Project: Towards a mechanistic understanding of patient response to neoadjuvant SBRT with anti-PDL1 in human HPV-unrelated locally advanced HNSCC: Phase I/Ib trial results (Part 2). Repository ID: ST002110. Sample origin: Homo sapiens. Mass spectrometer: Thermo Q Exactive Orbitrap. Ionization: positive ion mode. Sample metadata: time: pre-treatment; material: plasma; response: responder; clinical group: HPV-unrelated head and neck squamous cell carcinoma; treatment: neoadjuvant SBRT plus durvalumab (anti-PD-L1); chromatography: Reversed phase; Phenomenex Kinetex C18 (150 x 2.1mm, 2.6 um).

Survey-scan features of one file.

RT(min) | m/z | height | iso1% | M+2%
1.07 | 371.019 | 1.5e6 | 14 | 7
1.07 | 344.013 | 4.3e5 | - | -
1.09 | 80.049 | 3.3e6 | - | -
1.09 | 337.014 | 5.0e5 | - | -
1.12 | 100.510 | 7.2e5 | - | -
1.12 | 99.512 | 1.7e6 | - | -
1.13 | 79.042 | 4.1e5 | - | -
1.39 | 126.972 | 6.3e5 | - | -
1.40 | 98.512 | 9.2e5 | - | -
1.40 | 158.003 | 4.8e5 | - | -
1.40 | 134.972 | 4.3e5 | - | -
1.47 | 113.964 | 9.6e5 | 3 | -
1.47 | 144.957 | 9.0e5 | 4 | -
1.47 | 162.967 | 6.8e5 | - | -
1.47 | 143.040 | 6.3e5 | - | -
1.47 | 139.982 | 5.8e5 | - | -
1.47 | 141.959 | 5.5e5 | - | -
1.51 | 166.086 | 3.9e6 | 9 | -
1.51 | 120.081 | 1.9e6 | 8 | -
1.54 | 102.091 | 1.5e6 | - | -
1.57 | 100.076 | 1.3e6 | - | -
1.59 | 79.021 | 4.9e5 | - | -
1.68 | 149.023 | 9.3e5 | - | -
1.68 | 158.961 | 6.3e5 | - | -
1.68 | 200.972 | 4.4e5 | - | -
1.68 | 194.117 | 7.1e5 | - | -
1.69 | 102.128 | 1.3e6 | 5 | -
1.71 | 195.123 | 2.3e6 | 7 | -
1.71 | 175.955 | 9.7e5 | - | -
1.71 | 279.159 | 8.5e5 | - | -
1.71 | 174.957 | 8.3e5 | - | -
1.71 | 141.983 | 1.8e6 | - | -
1.71 | 116.962 | 1.1e6 | - | -
1.71 | 181.072 | 1.0e6 | - | -
1.72 | 121.966 | 3.0e6 | - | -
1.72 | 100.011 | 2.9e6 | 1 | -
1.72 | 103.955 | 2.6e6 | - | -
1.72 | 123.964 | 1.4e6 | - | -
1.72 | 486.186 | 7.2e5 | - | -
1.72 | 189.980 | 5.9e5 | - | -
